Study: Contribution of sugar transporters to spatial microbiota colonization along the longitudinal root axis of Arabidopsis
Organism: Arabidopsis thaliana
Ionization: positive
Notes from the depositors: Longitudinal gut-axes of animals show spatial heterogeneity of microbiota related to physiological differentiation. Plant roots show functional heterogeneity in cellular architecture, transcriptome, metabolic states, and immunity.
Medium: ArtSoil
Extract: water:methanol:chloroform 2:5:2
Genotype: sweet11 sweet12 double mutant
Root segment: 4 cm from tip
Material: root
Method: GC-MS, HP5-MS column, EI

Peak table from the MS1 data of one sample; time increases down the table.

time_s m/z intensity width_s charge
519 108.9 2.7e3 2 -
519 88.0 2.5e3 2 -
519 96.0 2.4e3 3 -
519 99.0 2.1e3 2 -
519 197.0 1.2e4 2 1
519 107.0 1.2e4 2 -
519 178.0 1.0e4 1 -
519 239.0 9.5e3 1 1
519 71.1 8.8e3 2 -
519 145.0 8.7e3 2 -
519 120.0 7.9e3 2 -
519 179.9 7.3e3 1 -
519 175.0 6.8e3 1 -
519 161.0 5.7e3 2 -
519 176.0 5.6e3 1 -
519 297.1 5.5e3 1 -
519 373.1 5.3e3 2 1
519 224.0 3.8e3 2 -
519 89.8 3.8e3 1 -
519 237.0 3.0e3 2 -
519 159.0 2.7e3 2 -
519 387.1 2.5e3 1 1
519 143.0 2.4e3 2 -
519 251.9 2.2e3 1 -
519 295.0 1.8e3 2 -
519 81.9 1.7e3 3 -
519 359.0 1.5e3 2 1
519 311.0 1.5e3 1 -
520 287.0 4.3e3 2 1
520 93.0 2.2e3 2 -
520 162.0 2.1e3 2 -
520 83.0 1.9e3 3 -
520 111.0 1.7e3 2 -
522 175.0 4.6e3 1 -
522 224.1 4.3e3 2 -
522 254.1 3.3e3 2 -
522 247.0 2.1e3 1 -
522 238.0 3.0e3 2 -
522 217.1 2.2e3 1 -
523 146.1 8.9e3 2 -
523 144.0 3.0e3 1 -
524 173.0 1.1e4 1 1
524 129.0 5.4e3 2 -
524 229.0 3.0e3 1 1
524 172.0 2.2e3 3 -
524 157.0 1.8e3 1 -
524 101.0 5.2e3 2 -
524 110.0 4.6e3 6 -
524 116.0 2.9e3 2 -
524 406.1 1.8e3 1 -
524 279.0 1.7e3 2 -
525 171.0 7.9e3 1 -
525 181.0 3.9e3 1 -
525 154.9 2.7e3 2 -
525 143.0 2.1e3 2 -
526 83.0 1.7e3 2 -
527 68.0 2.3e3 2 -
527 211.1 4.9e3 2 1
527 280.1 1.6e3 2 -
527 265.0 1.8e3 2 1
527 185.0 1.8e3 2 -
528 341.0 6.3e3 1 1
528 429.1 3.6e3 1 1
528 324.9 1.6e3 1 1
529 231.1 4.6e3 1 1
530 180.0 8.0e3 2 1
530 136.0 4.4e3 2 1
530 106.0 3.5e3 2 -
530 71.0 1.7e3 4 -
531 221.0 1.5e3 2 -
531 84.9 1.5e3 2 -
531 128.9 1.7e3 2 -
532 173.0 1.7e3 1 -
532 117.1 5.2e3 2 -
532 218.0 3.0e3 1 -
532 146.1 2.9e3 2 -
532 158.1 1.0e4 1 1
532 219.1 2.7e3 2 -
532 100.0 2.5e3 2 -
535 142.1 4.7e3 1 -
535 342.0 2.0e3 1 -
536 341.0 4.8e3 1 -
536 429.1 2.7e3 2 1
536 342.9 1.7e3 1 1
536 156.1 2.5e3 2 -
538 225.0 1.9e3 1 1
538 279.0 1.7e3 1 -
540 117.0 9.8e3 2 -
540 112.0 9.2e3 1 -
540 132.0 4.2e3 2 -
540 118.0 2.8e3 2 -
540 68.0 2.6e3 1 -
540 84.0 2.0e3 2 -
540 256.0 7.7e3 1 1
540 162.0 6.3e3 1 1
540 145.0 2.2e3 3 -
540 199.0 2.0e3 3 -
541 100.0 2.5e3 2 -
541 86.0 4.2e3 2 -
541 276.1 1.9e3 2 -
